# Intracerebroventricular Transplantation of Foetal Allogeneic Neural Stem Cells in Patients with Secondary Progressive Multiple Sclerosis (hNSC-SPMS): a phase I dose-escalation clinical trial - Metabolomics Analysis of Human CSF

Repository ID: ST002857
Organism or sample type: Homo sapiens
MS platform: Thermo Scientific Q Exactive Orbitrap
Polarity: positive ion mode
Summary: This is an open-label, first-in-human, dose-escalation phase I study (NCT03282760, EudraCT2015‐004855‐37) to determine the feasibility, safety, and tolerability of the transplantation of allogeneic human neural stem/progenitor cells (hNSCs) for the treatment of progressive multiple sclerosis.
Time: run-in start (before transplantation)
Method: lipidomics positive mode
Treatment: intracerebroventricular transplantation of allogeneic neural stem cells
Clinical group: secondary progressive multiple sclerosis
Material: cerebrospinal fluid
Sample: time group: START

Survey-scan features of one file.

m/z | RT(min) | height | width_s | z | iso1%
364.865 | 0.28 | 5.2e5 | 10 | - | -
760.706 | 0.28 | 4.9e5 | 9 | - | -
516.694 | 0.28 | 4.8e5 | 7 | - | -
400.776 | 0.28 | 4.8e5 | 9 | - | -
263.074 | 0.28 | 4.7e5 | 11 | - | -
736.661 | 0.28 | 4.7e5 | 7 | - | -
306.958 | 0.28 | 4.3e5 | 10 | - | -
149.019 | 0.28 | 4.0e5 | 15 | - | -
366.913 | 0.28 | 4.0e5 | 10 | - | -
698.753 | 0.28 | 4.0e5 | 9 | - | -
164.948 | 0.28 | 3.9e5 | 12 | - | -
734.664 | 0.28 | 3.9e5 | 7 | - | -
712.617 | 0.28 | 3.9e5 | 7 | - | -
276.962 | 0.28 | 3.9e5 | 10 | - | -
592.705 | 0.28 | 3.7e5 | 7 | - | -
622.741 | 0.28 | 3.7e5 | 7 | - | -
308.879 | 0.28 | 3.5e5 | 7 | - | -
628.617 | 0.28 | 3.5e5 | 7 | - | -
840.712 | 0.28 | 3.4e5 | 9 | - | -
680.700 | 0.28 | 3.4e5 | 7 | - | -
794.620 | 0.28 | 3.3e5 | 7 | - | -
656.655 | 0.28 | 3.3e5 | 7 | - | -
674.708 | 0.28 | 3.2e5 | 7 | - | -
436.801 | 0.28 | 3.2e5 | 9 | - | -
250.920 | 0.28 | 3.1e5 | 7 | - | -
424.821 | 0.28 | 2.9e5 | 9 | - | -
792.623 | 0.28 | 2.9e5 | 7 | - | -
564.783 | 0.28 | 2.9e5 | 9 | - | -
474.882 | 0.28 | 2.7e5 | 9 | - | -
244.954 | 0.30 | 3.3e7 | 12 | 1 | 4
442.874 | 0.30 | 4.1e6 | 11 | - | -
384.916 | 0.30 | 3.9e6 | 11 | 1 | 7
444.871 | 0.30 | 3.9e6 | 11 | - | -
524.878 | 0.30 | 2.6e6 | 11 | 1 | 7
302.913 | 0.30 | 1.9e6 | 11 | - | -
606.880 | 0.30 | 1.7e6 | 11 | 1 | 12
584.833 | 0.30 | 1.6e6 | 11 | - | -
666.836 | 0.30 | 1.3e6 | 11 | - | -
162.951 | 0.30 | 1.2e6 | 12 | - | -
304.910 | 0.30 | 1.2e6 | 11 | - | -
205.068 | 0.30 | 1.2e6 | 12 | - | -
446.868 | 0.30 | 1.1e6 | 11 | - | -
664.839 | 0.30 | 1.1e6 | 10 | - | -
207.110 | 0.30 | 1.0e6 | 6 | - | -
225.034 | 0.30 | 9.2e5 | 15 | - | -
724.794 | 0.30 | 9.0e5 | 10 | - | -
748.839 | 0.30 | 8.6e5 | 11 | - | -
586.830 | 0.30 | 7.8e5 | 10 | - | -
528.871 | 0.30 | 7.4e5 | 11 | - | -
806.797 | 0.30 | 7.0e5 | 11 | - | -
746.842 | 0.30 | 6.6e5 | 11 | - | -
668.833 | 0.30 | 6.0e5 | 10 | - | -
782.753 | 0.30 | 6.0e5 | 10 | - | -
470.912 | 0.30 | 5.9e5 | 12 | - | -
610.874 | 0.30 | 5.2e5 | 11 | - | -
726.792 | 0.30 | 5.2e5 | 10 | - | -
722.797 | 0.30 | 5.1e5 | 10 | - | -
175.058 | 0.30 | 5.0e5 | 10 | - | -
184.095 | 0.30 | 4.6e5 | 9 | - | -
411.094 | 0.30 | 4.5e5 | 20 | - | -
238.881 | 0.30 | 4.4e5 | 11 | - | -
784.750 | 0.30 | 4.2e5 | 9 | - | -
864.756 | 0.30 | 4.0e5 | 9 | - | -
808.795 | 0.30 | 4.0e5 | 9 | - | -
750.836 | 0.30 | 3.9e5 | 10 | - | -
888.800 | 0.30 | 3.8e5 | 9 | - | -
388.909 | 0.30 | 3.8e5 | 11 | - | -
804.800 | 0.30 | 3.6e5 | 9 | - | -
460.845 | 0.30 | 3.5e5 | 10 | - | -
458.848 | 0.30 | 3.4e5 | 10 | - | -
487.109 | 0.30 | 3.2e5 | 20 | - | -
780.756 | 0.30 | 3.0e5 | 7 | - | -
496.929 | 0.30 | 2.9e5 | 11 | - | -
154.059 | 0.30 | 2.8e5 | 10 | - | -
163.034 | 0.30 | 2.8e5 | 11 | - | -
466.919 | 0.32 | 5.7e6 | 12 | 1 | 8
136.048 | 0.32 | 4.6e6 | 5 | - | -
299.009 | 0.32 | 3.7e6 | 12 | 1 | 7
548.922 | 0.32 | 3.3e6 | 12 | 1 | 11
630.925 | 0.32 | 2.5e6 | 7 | 1 | 15
326.957 | 0.32 | 2.1e6 | 12 | 1 | 7
355.046 | 0.32 | 1.4e6 | 6 | - | -
690.880 | 0.32 | 1.4e6 | 11 | 1 | 15
688.883 | 0.32 | 1.2e6 | 12 | 1 | 19
772.883 | 0.32 | 9.3e5 | 6 | - | -
770.886 | 0.32 | 9.2e5 | 7 | - | -
830.842 | 0.32 | 6.3e5 | 10 | - | -
140.068 | 0.32 | 6.2e5 | 9 | - | -
852.889 | 0.32 | 6.1e5 | 5 | - | -
854.886 | 0.32 | 5.6e5 | 6 | - | -
486.113 | 0.32 | 4.9e5 | 21 | - | -
342.905 | 0.32 | 4.8e5 | 12 | - | -
402.861 | 0.32 | 4.7e5 | 12 | - | -
400.864 | 0.32 | 4.5e5 | 12 | - | -
912.845 | 0.32 | 4.5e5 | 9 | - | -
828.845 | 0.32 | 4.5e5 | 10 | - | -
204.940 | 0.32 | 4.5e5 | 10 | - | -
482.893 | 0.32 | 4.3e5 | 12 | - | -
260.902 | 0.32 | 4.2e5 | 12 | - | -
437.049 | 0.32 | 4.2e5 | 5 | - | -
